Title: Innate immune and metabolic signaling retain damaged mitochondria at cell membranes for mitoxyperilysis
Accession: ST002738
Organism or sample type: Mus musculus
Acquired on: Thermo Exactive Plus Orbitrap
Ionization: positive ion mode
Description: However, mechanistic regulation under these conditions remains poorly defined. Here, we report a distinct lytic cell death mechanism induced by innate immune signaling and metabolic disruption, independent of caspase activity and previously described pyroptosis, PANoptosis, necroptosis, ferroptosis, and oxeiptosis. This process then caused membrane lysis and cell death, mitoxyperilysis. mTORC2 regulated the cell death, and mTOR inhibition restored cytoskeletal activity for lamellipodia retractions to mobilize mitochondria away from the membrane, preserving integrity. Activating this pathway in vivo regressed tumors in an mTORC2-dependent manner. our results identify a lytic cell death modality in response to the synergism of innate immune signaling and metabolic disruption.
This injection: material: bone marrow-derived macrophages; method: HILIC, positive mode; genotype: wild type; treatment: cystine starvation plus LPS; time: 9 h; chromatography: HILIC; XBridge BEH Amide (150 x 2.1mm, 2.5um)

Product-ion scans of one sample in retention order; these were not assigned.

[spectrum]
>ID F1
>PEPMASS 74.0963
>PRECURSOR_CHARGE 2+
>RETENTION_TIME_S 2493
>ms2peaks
56.0498 [37] 57.0338 [73] 74.0964 [1000]

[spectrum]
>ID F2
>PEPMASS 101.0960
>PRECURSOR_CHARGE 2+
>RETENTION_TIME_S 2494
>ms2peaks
53.0025 [64] 55.0545 [292] 56.0498 [70] 57.0702 [1000] 59.0494 [76]
59.0606 [357] 60.0446 [86]

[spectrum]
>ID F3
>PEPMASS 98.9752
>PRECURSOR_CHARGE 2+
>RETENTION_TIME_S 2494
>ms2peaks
56.9651 [1000] 98.9753 [489] 116.9859 [425]

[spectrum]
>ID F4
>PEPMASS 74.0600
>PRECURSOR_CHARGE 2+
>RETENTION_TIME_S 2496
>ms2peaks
56.0498 [177] 57.0338 [347] 74.0600 [1000]

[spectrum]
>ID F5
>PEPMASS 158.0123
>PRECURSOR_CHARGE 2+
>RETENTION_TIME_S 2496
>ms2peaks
57.9350 [75] 75.9453 [41] 93.9559 [71] 98.9753 [339] 116.9719 [1000]
116.9858 [319] 131.9954 [86] 134.9586 [97] 134.9964 [174] 152.9691 [395]
170.9797 [61] 175.9851 [40]

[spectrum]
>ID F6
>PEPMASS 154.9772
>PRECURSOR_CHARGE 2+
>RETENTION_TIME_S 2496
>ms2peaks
67.0543 [108] 69.9610 [105] 109.1011 [79] 131.9613 [778] 149.9719 [1000]
167.9825 [60]

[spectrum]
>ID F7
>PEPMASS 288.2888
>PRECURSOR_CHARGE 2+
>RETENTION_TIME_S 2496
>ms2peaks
57.0702 [117] 60.0278 [70] 75.0468 [63] 98.7031 [63] 101.6948 [74]
103.0753 [103] 146.3426 [82] 153.9392 [72] 179.8703 [101] 183.2596 [81]
183.5889 [76] 198.7942 [81] 213.2119 [81] 222.8983 [669] 229.8965 [106]
231.0839 [86] 240.9086 [1000] 241.9111 [76] 247.9054 [90] 264.9088 [466]
271.2629 [406] 282.9200 [421]

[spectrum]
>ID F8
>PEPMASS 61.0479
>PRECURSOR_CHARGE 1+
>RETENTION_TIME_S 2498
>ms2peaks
61.0416 [178] 61.0479 [1000]

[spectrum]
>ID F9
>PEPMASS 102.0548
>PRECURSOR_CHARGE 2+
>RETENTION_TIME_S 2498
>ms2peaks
56.0498 [1000] 57.0701 [60] 58.0735 [53] 60.0446 [93] 74.0600 [49]
84.0443 [314] 102.0549 [210]

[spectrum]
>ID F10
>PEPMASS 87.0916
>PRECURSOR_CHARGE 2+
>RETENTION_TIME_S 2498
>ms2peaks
59.0494 [32] 59.0606 [41] 70.0652 [555] 72.9371 [36] 87.0916 [1000]
90.9477 [24]

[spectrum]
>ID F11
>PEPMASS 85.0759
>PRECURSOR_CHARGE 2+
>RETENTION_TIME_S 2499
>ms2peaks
54.1614 [14] 57.0338 [16] 57.9283 [14] 58.0654 [184] 62.5645 [14]
65.0387 [25] 67.0543 [124] 68.0496 [331] 68.5921 [17] 68.6805 [16]
71.6300 [13] 73.6005 [17] 85.0760 [1000] 100.7520 [18]

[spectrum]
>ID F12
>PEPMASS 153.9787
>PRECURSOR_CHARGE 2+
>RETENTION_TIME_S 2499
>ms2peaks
68.9626 [260] 70.9418 [67] 86.9731 [101] 88.9523 [45] 94.9673 [46]
109.9890 [342] 127.9996 [81] 130.9629 [739] 148.9735 [1000] 153.9794 [111]
171.9893 [71]
